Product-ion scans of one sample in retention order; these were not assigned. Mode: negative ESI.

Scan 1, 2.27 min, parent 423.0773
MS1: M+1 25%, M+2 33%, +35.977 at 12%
mass: [59.011, 61.988, 74.004, 78.957, 90.936, 110.981, 114.037, 132.047, 169.099, 171.060, 287.142]
abundance: [33, 33, 67, 67, 33, 33, 33, 33, 67, 67, 100]

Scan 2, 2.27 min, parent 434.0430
mass: [61.989, 74.004, 110.984, 157.953, 168.042, 169.104, 171.056, 192.047, 423.288]
abundance: [50, 50, 50, 50, 50, 100, 50, 50, 50]

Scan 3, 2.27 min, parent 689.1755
mass: [74.005, 78.957, 168.035, 168.042, 169.044, 192.046, 226.180, 227.206, 228.205, 241.216, 253.134, 253.212, 254.215, 255.233, 256.228, 281.237, 281.256, 282.254, 289.093, 289.103, 289.112, 392.224, 397.023, 407.084, 452.275, 548.128, 687.331, 689.174]
abundance: [9, 4, 4, 9, 4, 22, 4, 17, 9, 4, 4, 100, 43, 31, 9, 4, 13, 9, 13, 9, 4, 4, 4, 4, 4, 9, 9, 13]

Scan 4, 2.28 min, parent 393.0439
mass: [59.017, 74.009, 76.000, 192.036, 192.047, 306.278, 320.246, 338.271]
abundance: [67, 100, 33, 33, 100, 33, 33, 33]

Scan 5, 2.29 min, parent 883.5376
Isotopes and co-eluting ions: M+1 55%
mass: [87.008, 303.226, 327.219, 417.239, 437.264, 579.305, 723.487, 723.509, 728.545, 791.535, 800.550, 801.548, 801.576, 801.596, 802.551, 802.571, 805.483, 808.625, 809.580, 809.616, 815.512, 874.526, 874.567, 874.597, 874.642, 875.536, 880.753, 883.529]
abundance: [1, 1, 1, 1, 1, 1, 2, 2, 1, 1, 25, 2, 5, 1, 1, 1, 1, 1, 1, 1, 1, 1, 2, 3, 2, 1, 1, 100]

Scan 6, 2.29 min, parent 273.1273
mass: [41.997, 61.989, 74.025, 86.023, 115.035, 121.019, 129.058, 174.987, 193.077, 193.085, 195.154, 213.145]
abundance: [33, 33, 100, 33, 33, 33, 33, 33, 67, 33, 67, 33]

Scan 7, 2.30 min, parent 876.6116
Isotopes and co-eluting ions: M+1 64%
mass: [327.229, 802.567, 803.574, 817.540, 876.613]
abundance: [6, 100, 9, 2, 14]

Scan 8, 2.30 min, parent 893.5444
mass: [59.015, 61.987, 87.011, 281.254, 282.261, 283.246, 283.270, 327.232, 327.242, 328.234, 329.238, 330.243, 716.523, 744.577, 746.491, 772.497, 801.532, 802.507, 802.571, 803.586, 816.544, 817.536, 818.553, 819.566, 820.552, 820.576, 876.621, 877.608]
abundance: [2, 13, 2, 4, 2, 2, 2, 6, 3, 2, 3, 2, 2, 2, 2, 2, 2, 4, 77, 7, 3, 2, 14, 100, 6, 12, 11, 3]

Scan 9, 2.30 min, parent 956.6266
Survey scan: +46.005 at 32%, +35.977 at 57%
mass: [121.031, 141.015, 163.040, 165.047, 170.997, 699.500, 700.537, 770.514, 798.603, 802.531, 802.563, 802.587, 804.562, 816.552, 817.026, 817.544, 818.565, 818.593, 819.582, 820.556, 820.604, 893.526, 893.564, 893.610, 893.636, 894.531, 894.606, 956.623]
abundance: [8, 45, 8, 24, 8, 8, 8, 8, 16, 8, 8, 8, 8, 8, 8, 8, 16, 24, 100, 16, 24, 24, 32, 32, 24, 16, 16, 24]

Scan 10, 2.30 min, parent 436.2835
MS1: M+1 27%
mass: [78.962, 140.011, 153.000, 196.038, 239.239, 375.231, 436.289]
abundance: [32, 32, 21, 53, 32, 21, 100]

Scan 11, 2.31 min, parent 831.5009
mass: [61.989, 281.251, 283.253, 327.227, 328.229, 329.245, 492.337, 671.468, 702.551, 728.564, 729.550, 742.531, 746.495, 749.519, 749.539, 752.561, 752.573, 756.552, 757.593, 758.579, 771.580, 774.518, 774.561, 776.548, 777.586, 802.583, 803.582, 831.508]
abundance: [12, 12, 5, 26, 5, 7, 7, 7, 5, 49, 7, 5, 9, 9, 5, 7, 7, 5, 30, 9, 7, 9, 7, 30, 7, 100, 17, 66]

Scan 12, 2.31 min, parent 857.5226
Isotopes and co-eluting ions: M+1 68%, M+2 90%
mass: [61.991, 327.224, 328.242, 329.250, 466.332, 772.509, 774.533, 775.511, 775.539, 775.562, 776.560, 777.551, 780.995, 783.561, 783.601, 783.652, 784.592, 791.543, 800.570, 848.580, 850.521, 850.546, 850.595, 850.628, 851.571, 851.612, 857.519]
abundance: [4, 4, 3, 4, 3, 3, 24, 4, 7, 4, 100, 6, 3, 6, 9, 3, 3, 3, 4, 3, 3, 4, 12, 14, 3, 6, 41]

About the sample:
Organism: Homo sapiens
MS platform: ABI Sciex 6600 TripleTOF
Genotype: wild type
Strain: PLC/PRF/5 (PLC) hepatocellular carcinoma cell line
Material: Cultured cells
Sample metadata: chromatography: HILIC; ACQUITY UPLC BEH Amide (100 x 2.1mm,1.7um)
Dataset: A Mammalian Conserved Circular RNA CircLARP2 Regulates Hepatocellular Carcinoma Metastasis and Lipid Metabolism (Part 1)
